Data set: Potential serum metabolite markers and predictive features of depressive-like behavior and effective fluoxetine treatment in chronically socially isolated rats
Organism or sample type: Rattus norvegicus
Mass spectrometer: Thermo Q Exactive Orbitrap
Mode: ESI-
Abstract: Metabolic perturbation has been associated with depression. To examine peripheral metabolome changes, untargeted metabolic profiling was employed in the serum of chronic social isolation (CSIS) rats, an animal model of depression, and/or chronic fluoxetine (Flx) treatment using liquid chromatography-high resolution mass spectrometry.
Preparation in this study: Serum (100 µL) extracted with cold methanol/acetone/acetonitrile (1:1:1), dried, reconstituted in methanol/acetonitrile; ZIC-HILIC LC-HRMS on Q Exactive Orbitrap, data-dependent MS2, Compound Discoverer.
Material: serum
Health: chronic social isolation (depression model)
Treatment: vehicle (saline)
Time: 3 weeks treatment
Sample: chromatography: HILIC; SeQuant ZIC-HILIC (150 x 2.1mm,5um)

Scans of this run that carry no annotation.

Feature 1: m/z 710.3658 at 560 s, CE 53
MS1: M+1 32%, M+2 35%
M/Z | rel_int
91.973 | 100.0
255.233 | 91.6
530.303 | 76.8
78.959 | 71.9
579.841 | 39.1
190.139 | 37.5
64.909 | 30.5

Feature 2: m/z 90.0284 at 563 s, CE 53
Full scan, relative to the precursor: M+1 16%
M/Z | rel_int
90.028 | 100.0
72.017 | 5.4
82.579 | 4.6
53.987 | 3.7

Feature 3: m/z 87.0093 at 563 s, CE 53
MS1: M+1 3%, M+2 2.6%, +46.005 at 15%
M/Z | rel_int
87.009 | 100.0
59.014 | 27.3
76.954 | 26.9
67.841 | 21.8

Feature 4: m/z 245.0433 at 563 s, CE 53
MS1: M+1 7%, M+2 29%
M/Z | rel_int
59.014 | 100.0
143.563 | 95.5
91.972 | 91.5
124.390 | 85.3
122.199 | 83.9
53.113 | 79.1

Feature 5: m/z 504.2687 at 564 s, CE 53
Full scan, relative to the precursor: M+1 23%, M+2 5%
M/Z | rel_int
78.959 | 100.0
227.202 | 73.5
452.277 | 44.9
504.266 | 24.0
279.233 | 12.6
168.044 | 8.2
454.284 | 7.9
91.973 | 4.8
148.914 | 4.6
349.740 | 4.4
252.031 | 4.3

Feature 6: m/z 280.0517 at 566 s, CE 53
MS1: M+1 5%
M/Z | rel_int
91.975 | 100.0
224.518 | 50.0
236.831 | 47.0
251.397 | 47.0
215.854 | 44.6
96.179 | 44.4
53.640 | 34.7

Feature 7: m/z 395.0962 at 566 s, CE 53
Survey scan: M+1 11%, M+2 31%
M/Z | rel_int
215.033 | 100.0
197.093 | 5.9
80.006 | 5.9
170.999 | 5.8

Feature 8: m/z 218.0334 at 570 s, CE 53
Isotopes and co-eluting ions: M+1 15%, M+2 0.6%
M/Z | rel_int
91.973 | 100.0
211.856 | 59.5
75.224 | 54.3
51.056 | 51.1

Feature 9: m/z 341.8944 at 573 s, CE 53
M/Z | rel_int
199.513 | 100.0
146.149 | 98.4
91.977 | 82.5
75.175 | 79.5
111.217 | 75.5
81.684 | 70.6
54.366 | 69.2
66.112 | 68.4
100.236 | 67.8

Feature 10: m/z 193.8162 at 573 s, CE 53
M/Z | rel_int
70.946 | 100.0
158.847 | 73.9
100.855 | 46.9
87.974 | 40.1
151.973 | 38.3
61.055 | 29.2
55.908 | 28.9

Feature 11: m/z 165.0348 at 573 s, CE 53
M/Z | rel_int
79.958 | 100.0
165.035 | 91.1
106.982 | 12.2
80.966 | 11.4
124.008 | 2.9
94.982 | 2.4
91.975 | 2.2
88.779 | 1.9
149.664 | 1.8
105.972 | 1.7
133.229 | 1.7
68.622 | 1.6

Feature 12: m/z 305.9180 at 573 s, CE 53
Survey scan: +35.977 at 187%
M/Z | rel_int
91.973 | 100.0
151.820 | 95.2
61.070 | 91.3
253.797 | 91.3
75.079 | 90.3
101.048 | 81.4
127.936 | 75.4

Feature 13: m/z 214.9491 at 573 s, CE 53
M/Z | rel_int
91.975 | 100.0
117.939 | 84.0
192.198 | 81.5
104.049 | 78.7
165.061 | 76.9
68.070 | 70.1

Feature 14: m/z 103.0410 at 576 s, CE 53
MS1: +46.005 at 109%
M/Z | rel_int
59.014 | 100.0
103.041 | 73.2
57.034 | 41.1
73.030 | 37.5
77.078 | 27.1
84.884 | 25.9

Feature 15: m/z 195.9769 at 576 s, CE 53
M/Z | rel_int
160.843 | 100.0
70.946 | 7.0
72.943 | 5.6
91.975 | 5.3
158.847 | 3.0
134.863 | 1.8

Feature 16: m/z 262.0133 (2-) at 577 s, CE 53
M/Z | rel_int
269.046 | 100.0
79.958 | 83.9
349.002 | 40.2
117.036 | 34.0
96.108 | 29.4
271.474 | 29.3
268.037 | 28.8
89.666 | 26.8
64.231 | 24.7
63.502 | 24.6
78.881 | 23.4

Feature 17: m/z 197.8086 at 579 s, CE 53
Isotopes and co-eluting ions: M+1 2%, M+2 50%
M/Z | rel_int
162.840 | 100.0
197.809 | 53.4
160.843 | 35.8
162.820 | 2.3
72.943 | 2.1
91.975 | 1.7

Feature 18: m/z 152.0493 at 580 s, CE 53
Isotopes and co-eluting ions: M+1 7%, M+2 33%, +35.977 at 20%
M/Z | rel_int
69.219 | 100.0
133.291 | 90.9
139.852 | 83.4
61.647 | 83.4
58.690 | 74.4
69.433 | 70.5

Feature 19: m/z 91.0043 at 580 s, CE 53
M/Z | rel_int
80.219 | 100.0
68.535 | 89.4
60.943 | 87.7

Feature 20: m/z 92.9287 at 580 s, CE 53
M/Z | rel_int
92.929 | 100.0
65.014 | 21.2
64.927 | 10.3
67.944 | 9.2

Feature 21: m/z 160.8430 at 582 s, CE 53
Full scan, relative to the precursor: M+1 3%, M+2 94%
M/Z | rel_int
160.843 | 100.0
73.030 | 0.8
59.014 | 0.6

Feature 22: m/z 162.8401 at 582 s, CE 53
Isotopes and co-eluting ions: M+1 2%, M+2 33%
M/Z | rel_int
162.840 | 100.0
162.812 | 0.8
162.868 | 0.7

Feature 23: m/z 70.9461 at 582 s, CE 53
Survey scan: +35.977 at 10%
M/Z | rel_int
71.014 | 100.0
69.838 | 18.5

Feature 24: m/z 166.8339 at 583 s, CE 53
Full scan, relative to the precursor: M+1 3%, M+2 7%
M/Z | rel_int
166.834 | 100.0
125.359 | 9.2
73.537 | 8.9
127.781 | 8.7
92.968 | 8.4
51.558 | 7.7
127.856 | 7.6
60.517 | 7.3

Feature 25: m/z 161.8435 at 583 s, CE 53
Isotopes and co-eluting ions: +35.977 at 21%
M/Z | rel_int
161.844 | 100.0
62.816 | 11.0
57.577 | 9.8

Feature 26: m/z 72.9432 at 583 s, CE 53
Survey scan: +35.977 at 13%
M/Z | rel_int
67.972 | 100.0
65.180 | 87.8
51.945 | 84.2

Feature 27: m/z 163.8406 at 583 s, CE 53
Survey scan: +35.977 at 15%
M/Z | rel_int
163.840 | 100.0
106.434 | 13.4
87.896 | 12.8
107.189 | 12.2
57.654 | 12.0
63.514 | 11.9
55.147 | 11.6
99.034 | 11.4
79.225 | 10.8
72.553 | 10.7
62.359 | 10.5
62.242 | 9.8

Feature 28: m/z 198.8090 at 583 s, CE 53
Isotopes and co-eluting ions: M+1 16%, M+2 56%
M/Z | rel_int
171.168 | 100.0
131.604 | 89.8
76.341 | 74.4
58.204 | 65.7

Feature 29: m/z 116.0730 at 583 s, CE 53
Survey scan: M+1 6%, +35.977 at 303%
M/Z | rel_int
116.073 | 100.0
103.503 | 7.0
72.190 | 6.5
79.317 | 6.4
62.997 | 5.5

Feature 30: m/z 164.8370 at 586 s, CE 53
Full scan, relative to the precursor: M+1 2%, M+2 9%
M/Z | rel_int
164.837 | 100.0
79.958 | 7.0
108.101 | 0.9
66.072 | 0.8
56.989 | 0.6

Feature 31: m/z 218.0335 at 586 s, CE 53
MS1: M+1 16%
M/Z | rel_int
121.679 | 100.0
187.698 | 99.5
100.378 | 98.0
72.366 | 91.4
96.693 | 80.2
74.222 | 79.7
133.655 | 79.1
82.032 | 78.4
74.874 | 77.1
57.274 | 74.6
59.568 | 69.4
52.978 | 68.0
59.618 | 68.0

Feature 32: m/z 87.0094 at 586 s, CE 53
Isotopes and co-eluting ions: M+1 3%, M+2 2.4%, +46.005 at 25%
M/Z | rel_int
87.009 | 100.0
66.384 | 10.3

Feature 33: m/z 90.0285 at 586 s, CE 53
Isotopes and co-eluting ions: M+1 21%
M/Z | rel_int
90.029 | 100.0
88.013 | 4.2
72.054 | 3.9
65.962 | 3.8

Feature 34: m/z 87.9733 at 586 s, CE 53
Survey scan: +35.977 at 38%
M/Z | rel_int
71.613 | 100.0
67.005 | 90.1
54.336 | 89.9

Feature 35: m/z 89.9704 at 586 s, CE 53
M/Z | rel_int
81.828 | 100.0
64.541 | 91.8
64.152 | 87.4
59.812 | 86.6
56.324 | 83.2
58.273 | 78.8

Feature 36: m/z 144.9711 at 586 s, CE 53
M/Z | rel_int
72.943 | 100.0
125.795 | 58.3
81.679 | 56.3
86.729 | 53.6
89.350 | 51.7
66.534 | 50.5
74.185 | 47.4
81.814 | 47.2
72.613 | 44.9
74.941 | 44.3
73.952 | 43.9
53.514 | 42.9
50.171 | 38.1

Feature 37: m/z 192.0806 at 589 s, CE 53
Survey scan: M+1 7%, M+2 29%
M/Z | rel_int
91.977 | 100.0
129.105 | 86.3
162.806 | 83.1

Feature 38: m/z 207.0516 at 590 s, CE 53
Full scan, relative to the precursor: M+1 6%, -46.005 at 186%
M/Z | rel_int
87.009 | 100.0
189.163 | 90.3
91.976 | 84.0
177.909 | 75.4
50.975 | 62.2

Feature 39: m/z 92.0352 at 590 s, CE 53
M/Z | rel_int
92.035 | 100.0
51.322 | 8.5
83.186 | 8.5
52.584 | 8.0
63.664 | 6.9

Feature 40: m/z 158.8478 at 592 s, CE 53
M/Z | rel_int
158.848 | 100.0
146.202 | 12.0
67.745 | 10.9
71.719 | 10.0
88.445 | 9.6

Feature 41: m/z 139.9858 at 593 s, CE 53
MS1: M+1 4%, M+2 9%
M/Z | rel_int
95.935 | 100.0
139.986 | 52.8
76.023 | 4.6
91.976 | 2.1
96.944 | 1.9
51.031 | 1.3

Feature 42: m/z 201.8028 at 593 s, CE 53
M/Z | rel_int
164.837 | 100.0
201.804 | 31.2
146.909 | 19.4
147.856 | 19.3

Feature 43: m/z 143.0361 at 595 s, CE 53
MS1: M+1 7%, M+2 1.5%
M/Z | rel_int
85.030 | 100.0
71.014 | 58.5
69.035 | 47.6
91.974 | 35.5
87.010 | 30.8
62.947 | 28.0

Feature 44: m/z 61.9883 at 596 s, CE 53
M/Z | rel_int
61.988 | 100.0

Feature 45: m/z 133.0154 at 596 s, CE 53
M/Z | rel_int
115.005 | 100.0
71.014 | 62.2
133.016 | 31.2
72.993 | 16.1
51.018 | 6.4

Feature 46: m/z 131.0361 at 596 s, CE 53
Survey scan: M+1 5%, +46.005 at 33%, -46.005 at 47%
M/Z | rel_int
91.976 | 100.0
85.030 | 77.3
85.067 | 67.4
114.021 | 60.4
59.014 | 46.7

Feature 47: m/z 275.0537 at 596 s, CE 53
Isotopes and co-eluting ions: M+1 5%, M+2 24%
M/Z | rel_int
59.014 | 100.0
91.977 | 57.6
201.068 | 50.7
78.020 | 44.3
51.980 | 38.0

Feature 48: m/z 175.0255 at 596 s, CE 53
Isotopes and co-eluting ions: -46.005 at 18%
M/Z | rel_int
87.009 | 100.0
91.976 | 39.3
79.665 | 30.9
108.866 | 29.6
91.190 | 28.7

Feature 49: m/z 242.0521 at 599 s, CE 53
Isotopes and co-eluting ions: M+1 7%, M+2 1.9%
M/Z | rel_int
61.988 | 100.0
178.200 | 29.3
100.239 | 26.2
54.908 | 25.1
63.805 | 22.3

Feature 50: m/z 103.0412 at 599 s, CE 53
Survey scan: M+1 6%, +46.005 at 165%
M/Z | rel_int
59.014 | 100.0
103.041 | 66.3
57.034 | 32.3
73.030 | 25.3
65.977 | 16.9

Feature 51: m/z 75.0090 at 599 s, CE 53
M/Z | rel_int
75.009 | 100.0
64.629 | 6.2

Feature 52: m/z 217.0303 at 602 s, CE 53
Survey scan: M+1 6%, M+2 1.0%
M/Z | rel_int
91.974 | 100.0
190.012 | 83.1
165.057 | 76.8
94.117 | 75.1
80.924 | 68.4
77.000 | 66.2

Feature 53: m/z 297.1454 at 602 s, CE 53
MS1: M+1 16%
M/Z | rel_int
180.068 | 100.0
163.041 | 33.1
119.052 | 13.7
72.009 | 9.1
93.035 | 6.4
91.977 | 2.7
56.889 | 2.6
122.104 | 2.6
95.077 | 2.6

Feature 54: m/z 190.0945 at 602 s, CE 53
M/Z | rel_int
190.095 | 100.0
172.071 | 54.0
127.078 | 51.5
75.013 | 23.3
99.056 | 18.5
77.029 | 3.7

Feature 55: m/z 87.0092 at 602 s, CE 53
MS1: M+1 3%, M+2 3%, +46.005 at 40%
M/Z | rel_int
87.009 | 100.0
59.014 | 7.7
51.202 | 5.9

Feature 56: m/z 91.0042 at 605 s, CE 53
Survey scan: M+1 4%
M/Z | rel_int
75.439 | 100.0
82.183 | 95.6
75.383 | 91.3
76.407 | 87.7
59.014 | 86.9
69.599 | 86.9
61.018 | 80.0
54.468 | 79.3
66.658 | 72.5

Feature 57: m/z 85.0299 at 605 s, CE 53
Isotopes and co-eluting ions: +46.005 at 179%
M/Z | rel_int
55.019 | 100.0
57.034 | 64.3
85.030 | 59.9
63.889 | 6.3
70.979 | 5.4

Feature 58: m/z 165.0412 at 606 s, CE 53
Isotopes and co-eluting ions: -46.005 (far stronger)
M/Z | rel_int
148.416 | 100.0
59.798 | 81.1
81.645 | 77.2
64.265 | 68.1

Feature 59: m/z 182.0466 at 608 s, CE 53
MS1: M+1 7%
M/Z | rel_int
167.127 | 100.0
106.061 | 96.4
113.967 | 95.4
63.065 | 83.7
56.937 | 82.4
58.943 | 81.3
58.932 | 81.2

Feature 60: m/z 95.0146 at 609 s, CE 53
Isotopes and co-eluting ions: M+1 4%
M/Z | rel_int
67.019 | 100.0
95.015 | 57.8
64.478 | 8.8
74.801 | 8.6
76.369 | 8.3
73.007 | 8.2
66.394 | 7.7
56.448 | 6.6

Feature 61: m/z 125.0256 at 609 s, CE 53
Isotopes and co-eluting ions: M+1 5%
M/Z | rel_int
125.026 | 100.0
97.031 | 91.3
69.035 | 88.9
80.873 | 45.2
116.110 | 43.1
102.096 | 42.4

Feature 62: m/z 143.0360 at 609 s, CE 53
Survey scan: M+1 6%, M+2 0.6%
M/Z | rel_int
86.033 | 100.0
72.503 | 85.4
108.420 | 82.5
92.650 | 81.6
87.650 | 77.1
57.919 | 69.5
80.327 | 68.3
61.717 | 65.0

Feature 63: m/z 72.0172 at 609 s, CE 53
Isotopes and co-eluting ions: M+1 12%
M/Z | rel_int
72.017 | 100.0
54.418 | 21.8

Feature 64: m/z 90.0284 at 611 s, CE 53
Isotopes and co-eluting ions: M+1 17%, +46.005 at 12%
M/Z | rel_int
90.028 | 100.0
60.017 | 9.0
72.017 | 6.9
69.945 | 3.2

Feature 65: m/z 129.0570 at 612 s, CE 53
M/Z | rel_int
84.944 | 100.0
129.057 | 69.7
81.944 | 33.5
50.943 | 30.7

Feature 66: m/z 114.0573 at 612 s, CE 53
M/Z | rel_int
114.057 | 100.0
86.033 | 24.6
58.038 | 8.9
85.026 | 6.2
57.034 | 5.6

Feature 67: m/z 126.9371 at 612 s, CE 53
M/Z | rel_int
82.947 | 100.0
79.108 | 23.2
80.425 | 23.1
54.139 | 22.5
82.951 | 21.9
66.873 | 21.5
70.367 | 20.7
55.762 | 19.7
55.155 | 18.2

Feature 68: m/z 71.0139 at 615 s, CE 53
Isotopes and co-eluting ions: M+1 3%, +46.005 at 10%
M/Z | rel_int
71.014 | 100.0
65.148 | 3.9

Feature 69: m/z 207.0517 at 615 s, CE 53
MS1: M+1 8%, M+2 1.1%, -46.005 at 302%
M/Z | rel_int
87.009 | 100.0
104.063 | 96.6
205.011 | 90.7
66.921 | 65.3
51.991 | 57.6

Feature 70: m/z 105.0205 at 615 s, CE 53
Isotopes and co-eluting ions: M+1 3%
M/Z | rel_int
105.020 | 100.0
72.993 | 36.0
75.009 | 27.7
59.014 | 15.0
92.101 | 5.0

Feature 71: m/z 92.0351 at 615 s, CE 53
M/Z | rel_int
92.035 | 100.0
68.403 | 8.5
84.511 | 7.6
73.330 | 6.9
54.635 | 6.4

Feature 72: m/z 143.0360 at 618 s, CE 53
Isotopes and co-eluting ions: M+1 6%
M/Z | rel_int
85.030 | 100.0
71.014 | 98.4
80.995 | 87.9
59.014 | 84.2
135.895 | 82.4
69.896 | 78.9

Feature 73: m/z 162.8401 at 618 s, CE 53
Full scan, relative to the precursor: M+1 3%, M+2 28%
M/Z | rel_int
162.840 | 100.0
82.037 | 7.2
66.034 | 6.9
56.007 | 5.0

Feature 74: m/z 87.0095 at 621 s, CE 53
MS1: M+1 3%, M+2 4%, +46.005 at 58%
M/Z | rel_int
87.010 | 100.0
65.676 | 8.6
59.014 | 8.0
63.497 | 7.6
